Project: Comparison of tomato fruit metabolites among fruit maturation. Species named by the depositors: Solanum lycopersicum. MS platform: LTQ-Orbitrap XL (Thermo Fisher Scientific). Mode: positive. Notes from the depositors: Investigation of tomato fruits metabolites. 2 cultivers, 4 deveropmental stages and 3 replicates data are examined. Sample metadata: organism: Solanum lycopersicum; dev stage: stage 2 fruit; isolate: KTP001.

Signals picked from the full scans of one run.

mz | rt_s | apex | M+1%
578.131 | 1883 | 3.6e4 | -
378.045 | 1883 | 3.5e4 | -
235.184 | 1885 | 8.4e4 | -
196.091 | 1885 | 4.2e4 | -
578.266 | 1885 | 3.6e4 | -
578.241 | 1885 | 3.4e4 | -
472.246 | 1885 | 3.3e4 | -
578.256 | 1885 | 3.2e4 | -
1092.987 | 1887 | 1.4e5 | 142
199.202 | 1887 | 8.8e4 | -
327.052 | 1887 | 7.3e4 | -
818.413 | 1887 | 5.3e4 | 122
578.306 | 1887 | 3.9e4 | -
578.455 | 1887 | 3.6e4 | -
578.196 | 1888 | 3.9e4 | -
578.104 | 1892 | 4.0e4 | -
578.028 | 1896 | 4.4e4 | -
577.998 | 1898 | 4.9e4 | 57
604.326 | 1898 | 3.3e4 | -
578.154 | 1902 | 3.7e4 | -
327.059 | 1904 | 6.0e4 | -
578.144 | 1906 | 3.8e4 | -
578.206 | 1906 | 3.4e4 | -
578.006 | 1908 | 3.4e4 | -
578.123 | 1909 | 3.5e4 | -
113.060 | 1911 | 7.5e4 | -
235.176 | 1913 | 6.3e4 | -
243.123 | 1913 | 5.1e4 | -
235.188 | 1913 | 3.5e4 | -
199.196 | 1915 | 6.8e4 | -
577.933 | 1915 | 4.2e4 | -
578.016 | 1915 | 3.4e4 | -
578.040 | 1915 | 3.1e4 | -
199.198 | 1917 | 6.2e4 | -
578.092 | 1923 | 4.1e4 | -
578.172 | 1928 | 3.3e4 | -
352.233 | 1930 | 4.1e4 | -
199.198 | 1932 | 5.4e4 | -
578.070 | 1932 | 3.6e4 | -
327.063 | 1934 | 5.2e4 | -
577.941 | 1934 | 3.4e4 | -
330.227 | 1938 | 3.3e4 | -
199.200 | 1942 | 6.7e4 | -
327.054 | 1944 | 6.3e4 | -
578.212 | 1944 | 3.4e4 | -
327.047 | 1947 | 4.5e4 | -
199.205 | 1949 | 5.7e4 | -
577.950 | 1949 | 3.3e4 | -
327.029 | 1959 | 5.4e4 | -
578.001 | 1961 | 4.4e4 | -
577.963 | 1961 | 3.2e4 | -
199.201 | 1962 | 6.1e4 | -
199.180 | 1964 | 7.0e4 | -
578.093 | 1964 | 4.0e4 | -
578.048 | 1964 | 3.5e4 | -
327.040 | 1964 | 3.5e4 | -
327.035 | 1964 | 3.4e4 | -
199.203 | 1966 | 4.5e4 | -
273.254 | 1968 | 1.1e5 | -
420.259 | 1968 | 3.4e4 | -
327.052 | 1970 | 4.2e4 | -
332.207 | 1971 | 5.5e4 | -
578.144 | 1971 | 4.2e4 | -
235.176 | 1971 | 4.1e4 | -
327.055 | 1977 | 5.8e4 | -
211.169 | 1977 | 4.4e4 | -
175.148 | 1979 | 4.8e4 | -
193.159 | 1979 | 4.5e4 | -
260.222 | 1981 | 3.3e4 | -
199.202 | 1986 | 6.3e4 | -
578.452 | 1986 | 3.6e4 | -
327.040 | 1988 | 4.9e4 | -
625.254 | 1992 | 8.4e4 | 40
235.175 | 1992 | 5.3e4 | -
327.047 | 1992 | 4.2e4 | -
130.526 | 1992 | 3.3e4 | -
578.332 | 1992 | 3.2e4 | -
327.057 | 1999 | 4.7e4 | -
327.068 | 2005 | 5.2e4 | -
348.238 | 2007 | 3.7e4 | -
327.072 | 2009 | 3.4e4 | -
199.180 | 2011 | 6.7e4 | -
577.993 | 2011 | 3.2e4 | -
169.086 | 2016 | 8.6e4 | -
235.176 | 2016 | 6.5e4 | -
578.311 | 2016 | 4.8e4 | -
578.164 | 2020 | 3.9e4 | -
110.020 | 2020 | 3.2e4 | -
235.169 | 2022 | 3.4e4 | -
577.373 | 2026 | 1.5e5 | 36
578.078 | 2026 | 3.5e4 | -
235.184 | 2028 | 8.0e4 | -
578.122 | 2030 | 3.2e4 | -
577.979 | 2032 | 3.2e4 | -
625.254 | 2034 | 3.4e4 | -
327.063 | 2036 | 4.8e4 | -
294.243 | 2036 | 3.7e4 | -
199.200 | 2043 | 5.4e4 | -
125.986 | 2047 | 1.1e5 | -
199.195 | 2047 | 6.9e4 | -
577.943 | 2049 | 3.2e4 | -
199.198 | 2051 | 7.1e4 | -
199.180 | 2053 | 7.2e4 | 20
199.199 | 2057 | 5.0e4 | -
235.175 | 2058 | 4.9e4 | -
578.283 | 2058 | 3.1e4 | -
235.185 | 2060 | 8.6e4 | -
199.196 | 2062 | 5.6e4 | -
578.213 | 2062 | 3.3e4 | -
190.068 | 2062 | 3.2e4 | -
199.192 | 2062 | 3.1e4 | -
327.051 | 2064 | 3.6e4 | -
253.091 | 2067 | 3.8e4 | -
253.080 | 2067 | 3.6e4 | -
327.059 | 2069 | 5.1e4 | -
578.170 | 2071 | 3.7e4 | -
578.158 | 2072 | 3.6e4 | -
199.200 | 2074 | 5.9e4 | -
240.196 | 2076 | 6.1e4 | -
578.083 | 2076 | 3.7e4 | -
190.064 | 2076 | 3.3e4 | -
190.053 | 2076 | 3.2e4 | -
190.072 | 2076 | 3.2e4 | -
190.059 | 2076 | 3.1e4 | -
327.046 | 2077 | 5.8e4 | -
201.149 | 2081 | 3.7e4 | -
327.039 | 2083 | 5.0e4 | -
199.193 | 2085 | 6.8e4 | -
578.181 | 2085 | 4.0e4 | -
578.223 | 2085 | 3.8e4 | -
327.051 | 2086 | 4.6e4 | -
578.283 | 2086 | 3.4e4 | -
235.185 | 2094 | 9.3e4 | -
199.196 | 2094 | 6.4e4 | -
578.055 | 2094 | 3.6e4 | -
578.022 | 2094 | 3.4e4 | -
199.180 | 2098 | 7.4e4 | -
301.285 | 2098 | 3.8e4 | -
199.196 | 2102 | 6.8e4 | -
327.046 | 2102 | 4.3e4 | -
201.008 | 2102 | 4.3e4 | -
578.314 | 2102 | 4.1e4 | -
578.305 | 2102 | 3.6e4 | -
578.325 | 2104 | 3.5e4 | -
327.029 | 2105 | 4.1e4 | -
578.210 | 2105 | 3.3e4 | -
235.177 | 2107 | 5.7e4 | -
109.065 | 2109 | 3.2e4 | -
578.255 | 2111 | 3.1e4 | -
199.192 | 2117 | 5.7e4 | -
199.180 | 2119 | 6.8e4 | -
235.176 | 2124 | 5.7e4 | -
327.052 | 2124 | 5.4e4 | -
235.185 | 2126 | 8.7e4 | -
474.248 | 2134 | 7.9e4 | -
327.049 | 2134 | 6.3e4 | -
418.222 | 2134 | 5.6e4 | -
578.122 | 2134 | 4.2e4 | -
578.155 | 2134 | 4.2e4 | -
369.170 | 2134 | 3.9e4 | -
235.187 | 2134 | 3.7e4 | -
190.059 | 2134 | 3.4e4 | -
190.061 | 2134 | 3.3e4 | -
267.123 | 2134 | 3.3e4 | -
190.053 | 2134 | 3.2e4 | -
762.211 | 2135 | 1.2e5 | 41
105.070 | 2135 | 1.1e5 | -
281.102 | 2135 | 4.6e4 | -
766.204 | 2135 | 3.4e4 | 47
409.162 | 2137 | 3.3e4 | -
578.220 | 2137 | 3.1e4 | -
578.195 | 2139 | 3.7e4 | -
327.057 | 2139 | 3.2e4 | -
199.196 | 2140 | 6.6e4 | -
578.073 | 2140 | 3.7e4 | -
102.093 | 2146 | 3.3e4 | -
195.088 | 2156 | 2.5e5 | -
327.059 | 2156 | 5.6e4 | -
327.039 | 2161 | 4.1e4 | -
255.195 | 2163 | 4.1e4 | -
578.061 | 2163 | 3.5e4 | -
583.255 | 2165 | 3.6e4 | -
577.772 | 2171 | 3.7e4 | -
577.831 | 2171 | 3.6e4 | -
577.721 | 2171 | 3.4e4 | -
199.200 | 2173 | 7.6e4 | -
387.180 | 2177 | 5.5e4 | -
577.975 | 2177 | 3.3e4 | -
327.095 | 2181 | 4.4e4 | -
199.201 | 2184 | 6.7e4 | -
327.082 | 2184 | 5.2e4 | -
577.951 | 2184 | 3.8e4 | -
577.880 | 2184 | 3.3e4 | -
288.253 | 2188 | 4.5e4 | -
235.174 | 2190 | 4.5e4 | -
327.078 | 2194 | 5.7e4 | -
327.087 | 2200 | 5.6e4 | -
577.853 | 2207 | 4.3e4 | -
199.202 | 2209 | 6.0e4 | -
235.175 | 2209 | 5.8e4 | -
